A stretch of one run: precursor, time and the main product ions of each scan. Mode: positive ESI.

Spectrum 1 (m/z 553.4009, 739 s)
{"ms2": [[553.396, 0.30], [551.642, 0.29], [551.364, 0.10], [550.637, 0.37], [538.524, 0.19], [520.522, 0.08], [315.186, 0.09], [313.188, 1.00], [301.302, 0.08], [300.301, 0.13], [283.279, 0.10], [282.282, 0.18], [264.277, 0.11], [263.205, 0.20], [256.032, 0.10], [189.009, 0.09], [125.005, 0.09], [123.121, 0.17]]}

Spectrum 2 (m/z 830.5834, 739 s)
{"ms2": [[830.585, 0.94], [772.509, 0.26], [771.504, 0.56], [758.609, 0.09], [648.511, 0.26], [647.514, 0.94], [626.543, 0.17], [625.540, 0.20], [362.288, 0.09], [340.298, 0.12], [339.299, 0.14], [185.076, 0.11], [184.077, 1.00], [151.160, 0.10], [146.984, 0.77], [125.000, 0.11], [121.107, 0.09], [106.079, 0.10]]}

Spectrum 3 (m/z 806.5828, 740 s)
{"ms2": [[806.583, 0.27], [748.508, 0.12], [747.507, 0.22], [624.517, 0.11], [623.512, 0.30], [602.535, 0.05], [601.532, 0.13], [185.081, 0.05], [184.077, 1.00], [146.984, 0.43], [125.002, 0.04]]}

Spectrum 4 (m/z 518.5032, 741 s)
{"ms2": [[515.362, 0.03], [500.507, 0.04], [281.266, 0.12], [280.268, 0.18], [265.287, 0.04], [264.266, 0.04], [263.264, 0.06], [262.258, 1.00], [250.261, 0.08], [245.233, 0.04], [209.154, 0.03], [195.172, 0.03], [111.127, 0.04], [109.101, 0.03]]}

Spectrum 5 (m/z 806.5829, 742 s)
{"ms2": [[806.583, 0.51], [749.513, 0.07], [748.513, 0.16], [747.508, 0.37], [625.519, 0.05], [624.517, 0.18], [623.513, 0.41], [602.532, 0.11], [601.530, 0.18], [465.246, 0.05], [265.257, 0.04], [263.240, 0.03], [185.079, 0.08], [184.077, 1.00], [146.984, 0.70]]}

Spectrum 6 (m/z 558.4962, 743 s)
{"ms2": [[558.497, 1.00], [555.457, 0.08], [520.750, 0.09], [513.666, 0.10], [401.233, 0.08], [335.172, 0.09], [300.297, 0.25], [282.287, 0.09], [265.275, 0.16], [264.310, 0.09], [264.276, 0.09], [252.277, 0.16], [247.213, 0.13], [239.065, 0.10], [218.922, 0.10], [208.124, 0.09], [171.034, 0.10], [142.032, 0.11]]}

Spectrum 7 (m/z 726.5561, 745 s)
{"ms2": [[586.536, 0.05], [585.529, 0.09], [391.288, 0.09], [390.284, 0.19], [361.279, 0.06], [340.300, 0.05], [339.292, 0.14], [338.282, 0.15], [337.280, 1.00], [310.319, 0.05], [306.286, 0.04], [292.307, 0.12], [184.074, 0.05], [133.102, 0.04], [123.120, 0.04], [121.104, 0.05], [119.089, 0.04], [109.103, 0.05]]}

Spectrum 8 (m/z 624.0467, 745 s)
{"ms2": [[622.041, 1.00], [558.027, 0.04], [540.016, 0.12], [477.998, 0.06], [476.004, 0.04], [455.996, 0.03]]}

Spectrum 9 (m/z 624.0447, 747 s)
{"ms2": [[622.042, 1.00], [558.029, 0.06], [540.017, 0.13], [477.998, 0.05], [455.996, 0.04], [393.979, 0.03]]}

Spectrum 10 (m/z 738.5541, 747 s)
{"ms2": [[601.524, 0.23], [597.537, 0.31], [379.292, 0.15], [378.281, 0.35], [362.285, 0.44], [361.279, 1.00], [293.291, 0.12], [287.244, 0.16], [269.231, 0.16], [204.187, 0.17], [203.183, 0.23], [185.077, 0.12], [184.078, 0.20], [164.008, 0.18], [129.056, 0.16], [121.102, 0.12], [117.073, 0.15], [93.077, 0.15]]}

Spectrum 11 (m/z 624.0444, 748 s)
{"ms2": [[622.042, 1.00], [558.028, 0.05], [540.016, 0.14], [477.999, 0.06], [476.001, 0.03], [415.979, 0.03]]}

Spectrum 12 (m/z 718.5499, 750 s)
{"ms2": [[579.534, 0.08], [578.532, 0.38], [577.528, 1.00], [339.293, 0.04], [313.280, 0.04], [308.300, 0.06], [282.283, 0.05], [265.257, 0.09], [239.240, 0.10], [184.076, 0.11], [135.120, 0.04], [123.118, 0.04], [121.101, 0.05], [109.102, 0.04]]}

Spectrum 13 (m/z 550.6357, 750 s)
{"ms2": [[550.636, 1.00], [548.502, 0.11], [547.491, 0.10], [509.380, 0.09], [476.015, 0.09], [447.318, 0.09], [419.260, 0.09], [349.964, 0.09], [313.187, 0.12], [300.284, 0.07], [298.353, 0.15], [284.293, 0.08], [235.201, 0.08], [232.102, 0.08], [179.181, 0.09], [174.989, 0.08], [151.157, 0.07], [104.110, 0.09]]}

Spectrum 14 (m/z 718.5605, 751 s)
{"ms2": [[579.541, 0.10], [578.540, 0.42], [577.536, 1.00], [339.300, 0.04], [313.284, 0.03], [308.304, 0.07], [265.260, 0.08], [239.243, 0.09], [184.079, 0.07], [109.105, 0.07], [95.088, 0.03]]}

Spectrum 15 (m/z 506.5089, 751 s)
{"ms2": [[343.079, 0.07], [333.014, 0.08], [269.280, 0.12], [268.272, 0.15], [264.277, 0.15], [252.271, 0.07], [251.260, 0.28], [250.260, 1.00], [241.943, 0.06], [238.303, 0.06], [238.260, 0.17], [225.165, 0.07], [223.017, 0.06], [182.192, 0.06], [114.089, 0.06], [107.085, 0.06], [95.076, 0.07], [93.078, 0.08]]}

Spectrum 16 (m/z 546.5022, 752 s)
{"ms2": [[546.501, 1.00], [543.437, 0.06], [505.339, 0.06], [504.361, 0.06], [495.840, 0.06], [494.049, 0.07], [483.358, 0.06], [460.456, 0.06], [355.186, 0.08], [293.255, 0.07], [248.176, 0.06], [210.196, 0.07], [184.078, 0.10], [183.071, 0.06], [174.996, 0.07], [147.013, 0.07], [130.106, 0.07], [114.096, 0.06]]}

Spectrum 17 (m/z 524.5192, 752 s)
{"ms2": [[282.287, 0.04], [268.272, 0.12], [264.277, 0.14], [256.272, 0.03], [251.264, 0.19], [250.260, 1.00], [238.260, 0.10], [236.243, 0.03]]}

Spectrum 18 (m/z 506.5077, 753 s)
{"ms2": [[476.581, 0.07], [422.691, 0.07], [298.046, 0.08], [278.332, 0.07], [268.274, 0.18], [265.287, 0.07], [264.273, 0.23], [256.270, 0.07], [251.264, 0.23], [250.260, 1.00], [250.194, 0.07], [243.253, 0.07], [240.736, 0.08], [238.263, 0.09], [184.202, 0.07], [121.103, 0.07], [109.105, 0.08], [86.894, 0.07]]}

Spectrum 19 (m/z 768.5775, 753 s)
{"ms2": [[766.588, 0.04], [709.498, 0.04], [629.570, 0.03], [628.555, 0.13], [627.552, 0.39], [585.506, 0.07], [342.320, 0.05], [341.314, 0.15], [267.279, 0.04], [203.190, 0.04], [185.083, 0.07], [184.078, 1.00]]}

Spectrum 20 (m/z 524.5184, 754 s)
{"ms2": [[522.607, 0.03], [488.494, 0.05], [282.284, 0.05], [269.272, 0.06], [268.273, 0.13], [265.282, 0.04], [264.276, 0.13], [256.272, 0.03], [251.266, 0.21], [250.260, 1.00], [239.261, 0.04], [238.259, 0.12]]}

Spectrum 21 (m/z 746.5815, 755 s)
{"ms2": [[605.547, 0.11], [604.547, 0.16], [603.649, 0.04], [603.543, 0.28], [480.322, 0.04], [387.297, 0.07], [361.275, 0.04], [339.299, 0.05], [308.293, 0.04], [265.257, 0.04], [204.088, 0.03], [191.184, 0.04], [185.082, 0.04], [184.076, 1.00], [135.120, 0.05], [125.000, 0.04], [123.118, 0.04], [120.968, 0.04]]}

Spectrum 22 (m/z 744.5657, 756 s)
{"ms2": [[741.534, 0.04], [605.551, 0.12], [604.546, 0.51], [603.543, 1.00], [602.525, 0.03], [601.525, 0.03], [339.296, 0.05], [308.294, 0.08], [266.260, 0.04], [265.256, 0.15], [247.247, 0.06], [185.078, 0.05], [184.076, 0.72], [137.136, 0.04], [121.102, 0.10], [113.097, 0.05], [107.087, 0.04], [95.088, 0.05]]}

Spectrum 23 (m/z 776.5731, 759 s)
{"ms2": [[721.488, 0.14], [635.551, 0.13], [597.495, 0.14], [575.503, 0.10], [465.246, 0.12], [392.303, 0.12], [387.288, 0.11], [386.282, 0.34], [385.342, 0.09], [385.279, 1.00], [354.279, 0.13], [319.314, 0.09], [307.302, 0.17], [185.080, 0.10], [184.076, 0.67], [146.984, 0.29], [125.002, 0.09], [91.051, 0.09]]}

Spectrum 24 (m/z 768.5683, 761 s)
{"ms2": [[766.548, 0.20], [723.505, 0.15], [629.546, 0.13], [628.550, 0.33], [627.544, 0.55], [626.531, 0.10], [625.528, 0.16], [603.546, 0.11], [361.278, 0.06], [342.312, 0.07], [341.311, 0.32], [203.183, 0.07], [184.111, 0.07], [184.076, 1.00], [164.010, 0.38], [161.133, 0.06], [120.966, 0.19], [104.110, 0.06]]}

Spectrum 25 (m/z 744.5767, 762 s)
{"ms2": [[605.560, 0.10], [604.556, 0.42], [603.554, 1.00], [339.299, 0.05], [306.289, 0.04], [267.276, 0.03], [265.259, 0.08], [263.244, 0.04], [184.079, 0.07], [123.120, 0.04], [109.104, 0.04]]}

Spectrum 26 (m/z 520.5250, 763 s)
{"ms2": [[520.518, 0.09], [518.454, 0.04], [517.374, 0.04], [506.498, 0.04], [442.339, 0.04], [373.243, 0.05], [284.293, 0.04], [282.289, 0.13], [265.284, 0.14], [264.276, 1.00], [253.282, 0.11], [252.277, 0.16], [229.008, 0.04], [198.154, 0.04], [185.095, 0.04], [145.053, 0.04], [121.107, 0.05], [107.088, 0.06]]}

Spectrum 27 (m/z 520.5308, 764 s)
{"ms2": [[520.528, 0.05], [283.295, 0.08], [282.291, 0.15], [265.282, 0.27], [264.280, 1.00], [256.275, 0.06], [253.284, 0.04], [252.280, 0.14]]}

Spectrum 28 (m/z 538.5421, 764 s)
{"ms2": [[282.291, 0.16], [265.283, 0.20], [264.280, 1.00], [252.279, 0.11]]}

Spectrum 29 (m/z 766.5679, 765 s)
{"ms2": [[766.566, 0.49], [725.538, 0.14], [724.527, 0.14], [723.527, 0.31], [628.563, 0.20], [627.564, 0.68], [626.550, 0.17], [625.543, 0.34], [604.561, 0.16], [603.552, 0.29], [439.234, 0.11], [341.325, 0.14], [310.322, 0.12], [267.304, 0.12], [267.275, 0.11], [184.081, 1.00], [164.016, 0.70], [120.971, 0.27]]}

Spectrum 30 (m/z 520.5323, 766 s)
{"ms2": [[520.525, 0.03], [283.294, 0.04], [282.292, 0.17], [265.283, 0.24], [264.280, 1.00], [253.282, 0.03], [252.279, 0.14]]}

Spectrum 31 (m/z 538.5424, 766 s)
{"ms2": [[282.292, 0.13], [265.284, 0.17], [264.281, 1.00], [252.280, 0.11]]}

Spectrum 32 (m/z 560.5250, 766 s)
{"ms2": [[560.525, 1.00], [559.008, 0.02], [558.783, 0.02], [557.529, 0.02], [557.454, 0.02], [540.501, 0.02], [515.468, 0.01], [513.412, 0.01], [498.479, 0.01], [459.272, 0.02], [389.417, 0.01], [339.239, 0.02], [301.119, 0.02], [295.349, 0.02], [282.286, 0.02], [267.174, 0.02], [211.171, 0.02], [123.020, 0.01]]}

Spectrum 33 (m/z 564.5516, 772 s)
{"ms2": [[547.542, 0.04], [546.533, 0.06], [528.527, 0.04], [282.288, 0.11], [280.271, 0.24], [265.277, 0.06], [264.276, 0.30], [263.264, 0.21], [262.261, 1.00], [252.280, 0.07], [250.259, 0.13]]}

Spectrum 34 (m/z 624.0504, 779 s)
{"ms2": [[624.053, 0.03], [622.045, 1.00], [558.029, 0.06], [540.020, 0.18], [478.002, 0.05], [476.005, 0.04], [455.998, 0.03], [393.981, 0.04]]}

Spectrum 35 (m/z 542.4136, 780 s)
{"ms2": [[540.565, 0.03], [522.540, 0.04], [325.247, 0.10], [324.249, 0.20], [323.246, 1.00], [285.309, 0.04], [284.302, 0.04], [283.289, 0.03], [266.293, 0.07], [265.281, 0.06], [264.270, 0.03], [236.275, 0.03]]}

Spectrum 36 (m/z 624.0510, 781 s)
{"ms2": [[624.051, 0.04], [622.047, 1.00], [558.031, 0.05], [540.021, 0.16], [478.002, 0.07], [476.006, 0.05], [456.001, 0.03], [393.981, 0.04]]}

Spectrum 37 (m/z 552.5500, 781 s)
{"ms2": [[550.642, 0.08], [535.541, 0.06], [534.535, 0.06], [297.309, 0.09], [296.299, 0.05], [283.291, 0.06], [282.287, 0.23], [279.294, 0.07], [278.338, 0.04], [278.291, 0.43], [270.286, 0.05], [268.271, 0.06], [266.290, 0.08], [265.277, 0.24], [264.276, 1.00], [252.275, 0.20], [250.260, 0.24], [238.260, 0.04]]}

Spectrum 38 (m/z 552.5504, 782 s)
{"ms2": [[550.722, 0.06], [550.644, 0.20], [298.351, 0.07], [296.308, 0.14], [283.291, 0.16], [282.286, 0.12], [281.161, 0.06], [279.296, 0.10], [278.289, 0.36], [268.315, 0.08], [265.279, 0.22], [264.277, 1.00], [252.276, 0.19], [250.258, 0.25], [236.241, 0.11], [235.253, 0.06], [184.221, 0.07], [54.922, 0.07]]}

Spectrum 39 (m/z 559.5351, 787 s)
{"ms2": [[559.535, 1.00], [557.579, 0.05], [557.429, 0.08], [556.880, 0.08], [516.465, 0.07], [499.459, 0.07], [465.984, 0.05], [391.413, 0.10], [369.803, 0.08], [363.318, 0.06], [360.172, 0.09], [344.049, 0.08], [343.231, 0.09], [297.886, 0.05], [231.104, 0.09], [197.025, 0.08], [183.063, 0.09], [104.912, 0.06]]}

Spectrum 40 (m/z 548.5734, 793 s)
{"ms2": [[544.762, 0.11], [427.920, 0.12], [295.211, 0.11], [294.300, 0.11], [293.322, 0.10], [292.318, 0.12], [283.303, 0.14], [282.295, 0.36], [265.289, 0.21], [264.285, 1.00], [252.294, 0.28], [247.230, 0.10], [236.252, 0.31], [214.021, 0.11], [212.251, 0.12], [184.840, 0.11], [165.106, 0.15], [109.110, 0.11]]}

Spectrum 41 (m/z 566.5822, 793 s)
{"ms2": [[549.573, 0.03], [548.571, 0.04], [293.322, 0.04], [292.318, 0.16], [283.300, 0.04], [282.295, 0.27], [265.288, 0.20], [264.284, 1.00], [254.263, 0.03], [252.284, 0.16], [237.249, 0.03], [236.252, 0.14]]}

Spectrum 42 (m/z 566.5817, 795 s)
{"ms2": [[548.569, 0.04], [293.315, 0.05], [292.315, 0.16], [284.310, 0.03], [283.298, 0.03], [282.294, 0.25], [280.317, 0.05], [266.290, 0.04], [265.285, 0.22], [264.283, 1.00], [253.281, 0.03], [252.284, 0.14], [236.249, 0.15], [224.249, 0.05]]}

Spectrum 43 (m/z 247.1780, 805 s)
{"ms2": [[218.175, 0.10], [215.150, 0.10], [206.149, 0.09], [191.977, 0.10], [173.116, 0.12], [165.120, 0.32], [164.154, 0.09], [157.981, 0.08], [153.137, 0.11], [149.122, 0.12], [148.129, 0.09], [148.094, 0.22], [147.976, 0.08], [136.089, 0.09], [127.986, 0.09], [125.095, 0.09], [124.092, 1.00], [107.066, 0.10]]}

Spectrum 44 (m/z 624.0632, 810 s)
{"ms2": [[622.059, 1.00], [558.043, 0.07], [540.031, 0.18], [479.014, 0.03], [478.014, 0.04], [456.010, 0.04], [415.989, 0.04], [413.999, 0.05], [395.984, 0.03], [393.989, 0.07], [331.971, 0.05]]}

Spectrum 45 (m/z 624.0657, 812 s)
{"ms2": [[624.062, 0.04], [622.137, 0.04], [622.060, 1.00], [558.044, 0.04], [540.032, 0.16], [478.013, 0.04], [476.013, 0.05], [456.008, 0.04], [415.996, 0.05], [413.995, 0.04], [393.988, 0.04]]}

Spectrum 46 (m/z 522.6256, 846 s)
{"ms2": [[522.624, 1.00], [520.517, 0.07], [511.583, 0.08], [410.184, 0.08], [304.197, 0.07], [296.354, 0.07], [278.817, 0.08], [271.202, 0.08], [271.170, 0.07], [270.182, 0.07], [269.131, 0.06], [244.051, 0.06], [240.980, 0.08], [218.090, 0.06], [199.249, 0.09], [185.104, 0.07], [148.990, 0.08], [144.942, 0.07]]}

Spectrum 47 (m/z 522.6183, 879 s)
{"ms2": [[522.621, 1.00], [519.495, 0.08], [461.324, 0.08], [451.535, 0.07], [352.212, 0.08], [319.181, 0.08], [315.206, 0.08], [297.371, 0.10], [284.985, 0.08], [271.337, 0.09], [270.169, 0.08], [219.074, 0.07], [218.933, 0.09], [205.117, 0.11], [168.017, 0.08], [158.995, 0.10], [123.046, 0.07], [115.061, 0.11]]}

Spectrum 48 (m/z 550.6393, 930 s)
{"ms2": [[550.637, 1.00], [548.578, 0.07], [548.313, 0.06], [547.382, 0.05], [418.228, 0.07], [417.265, 0.05], [373.254, 0.05], [349.240, 0.06], [345.258, 0.05], [345.225, 0.13], [344.255, 0.06], [344.137, 0.05], [339.059, 0.05], [299.356, 0.06], [298.354, 0.06], [279.123, 0.07], [223.127, 0.05], [107.969, 0.07]]}

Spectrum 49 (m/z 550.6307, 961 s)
{"ms2": [[550.632, 1.00], [548.369, 0.14], [522.990, 0.09], [373.233, 0.10], [347.184, 0.09], [344.832, 0.10], [344.222, 0.20], [327.234, 0.10], [314.048, 0.09], [299.124, 0.09], [298.351, 0.10], [280.132, 0.10], [242.132, 0.09], [180.029, 0.09], [176.064, 0.17], [165.833, 0.10], [158.969, 0.22], [148.983, 0.08]]}

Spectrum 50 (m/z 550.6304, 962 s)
{"ms2": [[550.628, 1.00], [544.866, 0.11], [482.284, 0.07], [396.155, 0.08], [383.156, 0.07], [377.153, 0.10], [344.236, 0.12], [325.044, 0.08], [318.179, 0.08], [299.351, 0.07], [280.998, 0.07], [221.204, 0.07], [213.027, 0.08], [195.066, 0.07], [163.980, 0.08], [148.951, 0.08], [107.966, 0.08], [51.032, 0.08]]}

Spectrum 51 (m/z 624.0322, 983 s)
{"ms2": [[624.035, 0.04], [622.029, 1.00], [558.016, 0.05], [540.006, 0.13], [477.989, 0.06], [475.993, 0.05]]}

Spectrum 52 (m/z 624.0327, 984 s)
{"ms2": [[622.029, 1.00], [558.015, 0.04], [540.006, 0.11], [477.988, 0.05]]}

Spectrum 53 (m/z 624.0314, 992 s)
{"ms2": [[622.029, 1.00], [558.015, 0.04], [540.004, 0.12], [477.988, 0.05], [475.991, 0.04], [393.970, 0.03]]}

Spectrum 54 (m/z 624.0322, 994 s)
{"ms2": [[622.029, 1.00], [558.015, 0.04], [540.004, 0.11], [477.987, 0.05], [475.992, 0.03]]}

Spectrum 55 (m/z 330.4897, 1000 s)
{"ms2": [[282.882, 0.19], [266.902, 0.16], [264.875, 0.28], [254.890, 0.16], [246.862, 0.36], [237.906, 0.14], [236.880, 0.31], [235.867, 0.13], [233.924, 0.14], [226.890, 0.50], [219.894, 0.16], [208.881, 0.43], [202.871, 0.27], [200.869, 0.29], [190.872, 1.00], [172.860, 0.67], [128.894, 0.14], [124.081, 0.13]]}

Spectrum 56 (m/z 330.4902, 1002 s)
{"ms2": [[282.884, 0.29], [264.871, 0.33], [246.861, 0.29], [236.878, 0.28], [229.871, 0.23], [226.891, 0.55], [219.897, 0.23], [208.881, 1.00], [202.869, 0.26], [201.886, 0.32], [200.866, 0.30], [190.873, 0.85], [179.881, 0.21], [174.867, 0.25], [172.862, 0.40], [156.885, 0.20], [156.865, 0.29], [113.907, 0.21]]}

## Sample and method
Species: Homo sapiens
Acquired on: maXis
Sample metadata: method: organic extract, maXis; material: gastrointestinal mucosal biopsy or stool
Data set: Human dataset
